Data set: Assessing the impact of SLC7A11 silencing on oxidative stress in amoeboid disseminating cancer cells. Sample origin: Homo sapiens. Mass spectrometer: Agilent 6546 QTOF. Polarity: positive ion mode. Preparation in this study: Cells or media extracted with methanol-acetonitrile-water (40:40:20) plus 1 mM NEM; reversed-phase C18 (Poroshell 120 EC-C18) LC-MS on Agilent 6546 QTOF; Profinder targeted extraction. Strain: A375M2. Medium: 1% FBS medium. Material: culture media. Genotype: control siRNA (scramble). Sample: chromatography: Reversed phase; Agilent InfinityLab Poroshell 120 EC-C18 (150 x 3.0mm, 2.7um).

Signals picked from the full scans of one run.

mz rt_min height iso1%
984.114 10.20 9.7e3 43
806.205 10.20 8.8e3 46
185.069 10.20 8.7e3 -
583.287 10.20 8.3e3 -
309.126 10.20 8.0e3 -
337.050 10.20 7.4e3 -
542.124 10.20 7.0e3 -
508.527 10.20 6.9e3 45
824.116 10.20 6.7e3 -
195.024 10.20 6.7e3 -
133.052 10.20 6.7e3 -
142.031 10.20 6.5e3 -
487.116 10.20 6.4e3 -
189.067 10.20 6.4e3 -
627.127 10.20 6.3e3 -
180.100 10.21 2.9e4 -
336.119 10.21 7.3e3 -
963.127 10.21 7.1e3 76
162.090 10.21 6.6e3 -
809.153 10.21 6.2e3 73
113.022 10.23 2.1e4 -
962.131 10.23 1.5e4 39
593.174 10.23 1.5e4 -
302.063 10.23 1.3e4 -
372.150 10.23 6.8e3 -
802.138 10.25 2.3e4 38
114.054 10.25 1.9e4 -
211.403 10.25 1.2e4 -
211.420 10.25 1.1e4 -
509.003 10.25 1.0e4 -
765.142 10.25 1.0e4 46
102.054 10.25 8.3e3 -
100.038 10.25 8.1e3 -
249.089 10.25 7.8e3 -
980.097 10.25 7.4e3 -
1154.061 10.25 7.2e3 58
141.101 10.26 4.5e4 10
727.196 10.26 4.0e4 31
579.233 10.26 3.4e4 31
535.258 10.26 3.3e4 41
835.367 10.26 3.3e4 50
807.374 10.26 3.1e4 45
978.099 10.26 2.8e4 -
557.244 10.26 2.4e4 37
829.354 10.26 2.0e4 -
455.079 10.26 2.0e4 -
325.121 10.26 2.0e4 33
573.215 10.26 1.8e4 29
110.974 10.26 1.8e4 -
647.018 10.26 1.7e4 20
138.090 10.26 1.6e4 -
851.337 10.26 1.5e4 -
211.386 10.26 1.5e4 -
341.099 10.26 1.1e4 -
317.085 10.26 1.0e4 -
156.092 10.26 9.4e3 -
771.158 10.26 9.1e3 -
100.075 10.26 9.1e3 -
509.213 10.26 7.8e3 -
941.103 10.26 7.0e3 -
141.137 10.26 6.2e3 -
211.512 10.26 6.2e3 -
493.036 10.28 2.8e4 19
684.965 10.28 8.4e3 -
363.081 10.30 6.6e3 -
566.840 10.30 6.4e3 -
503.189 10.31 1.4e4 25
267.117 10.31 1.0e4 -
223.091 10.31 8.7e3 -
130.085 10.33 1.2e4 -
180.061 10.33 1.1e4 -
652.405 10.33 1.0e4 -
158.079 10.33 9.2e3 -
516.311 10.33 8.5e3 -
673.334 10.33 7.5e3 -
226.054 10.33 6.2e3 -
322.174 10.33 6.2e3 -
236.898 10.35 3.6e4 -
390.878 10.35 3.4e4 -
300.131 10.35 3.4e4 -
176.969 10.35 3.3e4 -
328.126 10.35 3.2e4 24
428.825 10.35 1.6e4 -
412.858 10.35 1.6e4 -
198.939 10.35 1.5e4 -
746.180 10.35 1.3e4 47
298.867 10.35 1.2e4 -
242.031 10.35 1.1e4 -
713.415 10.35 1.1e4 45
340.175 10.35 1.0e4 37
158.058 10.35 1.0e4 -
218.887 10.35 9.7e3 -
140.949 10.35 9.1e3 -
126.935 10.35 7.9e3 -
218.938 10.35 7.9e3 -
627.313 10.35 7.8e3 -
491.294 10.35 7.6e3 -
148.074 10.35 7.5e3 -
258.879 10.35 7.3e3 -
262.112 10.35 6.8e3 -
204.063 10.35 6.2e3 -
102.924 10.36 2.7e4 -
116.940 10.36 2.3e4 -
534.117 10.36 2.1e4 32
453.339 10.36 1.2e4 39
117.930 10.36 9.9e3 -
282.890 10.36 8.3e3 -
374.902 10.36 7.5e3 -
846.191 10.36 6.7e3 -
109.942 10.36 6.5e3 -
136.930 10.36 6.1e3 -
1032.977 10.38 9.9e3 119
386.188 10.40 9.6e3 -
412.084 10.41 1.0e4 -
587.145 10.41 8.5e3 -
824.215 10.43 4.3e4 33
490.119 10.43 2.2e4 27
295.112 10.43 1.6e4 -
665.181 10.43 1.5e4 45
846.198 10.43 1.4e4 33
870.342 10.43 7.0e3 92
881.335 10.43 7.0e3 103
239.965 10.43 6.4e3 -
701.386 10.45 4.4e4 33
362.188 10.45 2.6e4 45
345.139 10.45 8.7e3 -
361.078 10.45 7.5e3 -
878.331 10.45 7.0e3 96
260.183 10.46 1.4e4 -
696.429 10.46 7.5e3 -
671.339 10.46 6.6e3 -
318.139 10.48 4.5e4 24
450.806 10.48 6.4e3 -
470.183 10.50 7.9e3 -
252.863 10.51 1.1e4 -
242.914 10.51 1.1e4 -
388.942 10.53 1.4e4 -
169.016 10.53 8.8e3 -
125.026 10.53 7.4e3 -
456.823 10.53 6.9e3 -
321.059 10.55 2.8e4 -
366.959 10.55 2.4e4 -
382.925 10.55 1.9e4 14
157.016 10.55 1.4e4 -
473.103 10.55 1.1e4 27
248.097 10.55 1.0e4 -
434.841 10.55 9.8e3 -
267.154 10.55 8.1e3 -
745.412 10.56 2.5e4 30
384.201 10.56 1.9e4 41
294.102 10.56 1.3e4 -
210.042 10.56 6.8e3 -
180.928 10.60 1.3e4 -
827.430 10.60 6.5e3 -
272.183 10.61 1.6e4 -
776.208 10.61 8.8e3 -
407.987 10.61 8.4e3 -
824.014 10.61 8.0e3 -
504.175 10.61 7.5e3 -
970.007 10.61 7.0e3 -
1036.265 10.61 6.9e3 122
827.635 10.61 6.6e3 -
1020.034 10.63 4.8e4 19
1019.783 10.63 4.0e4 92
816.630 10.63 3.3e4 -
1025.528 10.63 3.2e4 67
815.827 10.63 2.9e4 83
1020.535 10.63 2.8e4 -
1025.279 10.63 2.8e4 82
1019.531 10.63 2.1e4 -
353.113 10.63 1.8e4 -
1031.024 10.63 1.8e4 -
820.624 10.63 1.7e4 -
270.074 10.63 1.6e4 -
1030.772 10.63 1.4e4 118
821.026 10.63 1.4e4 -
820.826 10.63 1.3e4 -
823.817 10.63 1.2e4 -
799.022 10.63 1.1e4 -
1025.022 10.63 1.1e4 -
232.026 10.63 1.1e4 -
1036.519 10.63 1.0e4 67
238.043 10.63 1.0e4 -
823.615 10.63 1.0e4 -
384.150 10.63 1.0e4 -
322.113 10.63 1.0e4 -
1025.037 10.63 9.1e3 -
1029.265 10.63 8.8e3 101
1031.524 10.63 8.5e3 -
820.224 10.63 8.2e3 73
1021.027 10.63 7.9e3 -
859.008 10.63 7.7e3 -
998.274 10.63 7.1e3 69
517.007 10.63 7.0e3 -
776.006 10.63 6.8e3 -
969.751 10.63 6.6e3 113
1034.769 10.63 6.6e3 76
686.682 10.63 6.2e3 -
239.074 10.65 4.6e4 -
438.202 10.65 1.4e4 -
